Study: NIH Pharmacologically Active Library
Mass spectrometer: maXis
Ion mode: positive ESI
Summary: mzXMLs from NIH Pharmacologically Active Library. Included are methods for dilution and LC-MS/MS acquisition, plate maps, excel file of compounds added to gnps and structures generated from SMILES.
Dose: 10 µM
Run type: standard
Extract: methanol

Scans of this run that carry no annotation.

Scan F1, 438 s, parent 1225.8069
240.9558  13
242.9534  12
409.1432  30
410.1479  14
411.1439  20
577.3324  100
578.3344  64
579.3295  67
580.3308  37
581.3157  14
709.3824  43
710.3814  15
711.3774  23
712.3755  12

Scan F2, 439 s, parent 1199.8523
311.7724  6
329.1044  6
348.2114  7
496.2705  7
537.3926  100
537.7721  7
538.3928  31
539.3958  7
552.3068  6
685.4402  33
685.5358  6
686.4262  14
689.2709  8
937.4553  6

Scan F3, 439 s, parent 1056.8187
537.3936  77
538.3968  100
539.3968  63
540.3967  15
541.3948  4

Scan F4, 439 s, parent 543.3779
143.0209  42
161.9188  47
162.9365  100
163.9437  58
197.0620  47
216.9845  46
219.9973  47
222.9886  62
226.9785  45
261.0527  65
329.1079  78
331.1133  52
540.3876  80
541.4102  46

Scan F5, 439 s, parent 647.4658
147.1170  14
161.1330  11
163.1393  13
235.0500  31
291.1135  52
292.1244  14
309.2608  14
329.1619  16
347.1826  30
401.2363  10
424.2218  16
441.2835  28
537.3954  10
647.4568  100

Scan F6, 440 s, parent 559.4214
131.0820  78
235.0799  78
310.2942  100
362.6761  92
367.2122  76
372.3140  84
417.8222  92
429.2915  82
473.3226  68
528.3007  70
529.6832  82
539.6655  66
554.7787  90
557.4212  92

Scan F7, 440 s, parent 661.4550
117.0885  51
133.0376  47
182.9488  56
199.0536  47
286.2067  46
333.0988  52
391.1223  53
439.2028  91
494.2589  65
495.2618  69
496.2571  47
551.3320  100
581.6928  57
607.3903  54

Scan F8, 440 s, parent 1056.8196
537.3931  89
538.3962  100
539.3953  51
540.3972  19
541.3959  6
543.3716  3

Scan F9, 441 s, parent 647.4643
147.1151  100
159.0163  31
161.1313  37
189.1648  30
235.0507  37
291.1161  72
329.1673  46
347.1748  90
386.2314  31
410.4104  26
441.2840  62
442.3006  39
537.3808  35
548.3797  28

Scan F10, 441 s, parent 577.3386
97.0645  32
152.9591  34
168.9391  34
186.9441  39
201.1259  35
240.9582  100
242.9583  75
403.3564  32
410.1484  55
411.1415  32
558.4983  34
574.3956  37
575.4028  34
577.3383  92

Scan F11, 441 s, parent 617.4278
152.9271  17
168.9340  19
180.9274  17
196.9365  16
219.1784  21
240.9575  100
241.0191  18
242.9593  42
273.0411  17
409.1411  18
577.3315  57
578.3223  40
579.3112  22
579.3516  26

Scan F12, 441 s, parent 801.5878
216.9797  57
329.1093  100
403.1396  52
459.2870  79
461.2718  63
509.1494  60
534.6010  48
537.3936  60
543.3679  74
544.3766  73
578.3460  65
749.3593  74
750.3561  68
751.3811  52

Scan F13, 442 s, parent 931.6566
143.0115  55
144.0225  28
388.1681  37
413.2176  34
417.2465  29
422.2239  30
518.1552  38
537.3964  100
538.3976  75
538.5615  29
539.3952  33
652.3885  54
653.3908  31
683.2757  30

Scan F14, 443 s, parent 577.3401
123.1193  26
137.1298  25
143.0139  32
170.9254  25
196.9392  26
240.9576  100
242.9572  38
395.0370  25
411.1375  65
509.1805  33
537.3886  30
574.3896  35
575.3885  55
577.3447  28

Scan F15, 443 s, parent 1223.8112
240.9606  13
241.9608  7
409.1510  21
411.1383  9
537.3958  27
538.3898  11
577.3311  100
578.3336  27
579.3312  66
580.3292  25
709.3785  52
710.3826  18
711.3788  21
712.3991  5

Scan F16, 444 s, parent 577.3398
90.0106  21
135.1095  24
165.9093  24
168.9408  22
170.9311  34
186.9474  34
240.9541  100
242.9583  29
257.9970  27
409.1424  52
412.1499  21
573.4035  21
574.3928  61
575.4018  33

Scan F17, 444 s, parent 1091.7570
143.0152  5
240.9566  21
242.9549  16
329.2138  4
409.1441  19
410.1481  4
411.1398  13
412.1256  3
537.3831  4
577.3339  100
578.3300  22
579.3336  43
580.3332  12
581.3176  5

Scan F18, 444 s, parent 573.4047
130.0608  19
133.1002  19
143.0124  32
156.8183  16
186.9440  17
222.9454  16
240.1052  18
240.9546  18
263.1311  15
294.2803  15
409.1241  22
409.1510  29
571.4796  17
573.4007  100

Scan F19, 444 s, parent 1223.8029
240.9549  13
409.1424  16
410.1469  8
537.3911  24
538.3881  12
577.3330  100
578.3357  48
579.3291  54
580.3308  18
695.3527  8
709.3772  24
710.3818  7
711.3768  19
712.3777  11

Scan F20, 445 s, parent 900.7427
93.0709  43
95.0892  77
131.0841  55
135.1113  60
143.0135  100
163.1447  65
181.1577  56
193.1575  79
211.1630  61
329.2220  44
383.3067  59
537.3836  55
538.3937  51
897.5783  45

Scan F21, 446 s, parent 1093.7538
143.0170  8
222.9493  6
240.9570  21
242.9550  24
409.1464  44
410.1487  8
411.1407  36
412.1486  7
413.1282  7
577.3336  100
578.3317  52
579.3318  74
580.3353  20
581.3304  9

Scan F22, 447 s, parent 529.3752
105.0003  86
105.0750  20
115.0248  15
119.0850  16
143.0161  100
144.0226  17
145.1163  16
161.0237  25
201.1176  18
216.9858  16
217.1031  16
225.1234  18
345.2095  19
483.3491  20

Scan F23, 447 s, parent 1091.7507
143.0148  6
197.9882  5
240.9593  24
241.9631  6
242.9579  9
409.1476  30
411.1404  9
412.1475  8
577.3317  100
578.2700  6
578.3357  33
579.3313  52
580.3358  18
581.3264  6

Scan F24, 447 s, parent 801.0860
220.9877  43
230.9991  59
234.9624  77
247.0206  38
329.1068  100
330.1097  77
403.1490  43
409.1393  42
537.3811  65
543.3719  87
677.3458  48
678.3346  59
749.3643  64
751.3555  82

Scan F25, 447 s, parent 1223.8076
240.9570  16
242.9546  12
340.9735  6
409.1481  26
411.1432  9
537.3968  20
538.3804  19
577.3334  100
578.3375  34
579.3340  53
580.3337  22
709.3696  41
710.3831  13
711.3777  15

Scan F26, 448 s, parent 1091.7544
143.0150  8
222.9541  9
240.9576  29
242.9547  11
329.2141  7
409.1432  42
410.1475  8
411.1402  17
412.1399  7
577.3306  100
578.3384  48
579.3314  78
580.3329  28
581.3403  7

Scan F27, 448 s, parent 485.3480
107.0837  75
118.8915  70
121.1001  100
143.0208  92
157.0650  68
205.8900  66
210.1327  81
330.1662  64
348.2553  85
391.8268  66
439.1205  87
466.4518  66
483.3804  77
483.5074  96

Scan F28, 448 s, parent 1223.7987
240.9555  8
242.9565  10
409.1453  12
411.1406  10
537.3952  19
538.3969  7
577.3342  100
578.3386  22
579.3325  42
580.3356  14
709.3724  22
710.3887  15
711.3775  22
712.3868  6

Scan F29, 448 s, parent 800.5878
216.9834  53
218.9915  57
329.1057  64
330.1118  54
331.1219  44
375.1856  44
459.2844  45
537.3914  62
543.3683  100
543.8672  41
544.3650  81
544.8707  76
677.3447  54
749.3540  57

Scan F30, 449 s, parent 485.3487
122.0987  86
125.0592  98
142.9351  96
147.1152  88
212.0587  76
223.2068  86
227.2632  69
284.2635  100
356.1929  76
369.2017  71
377.0834  69
407.0818  90
443.9594  73
482.5405  86
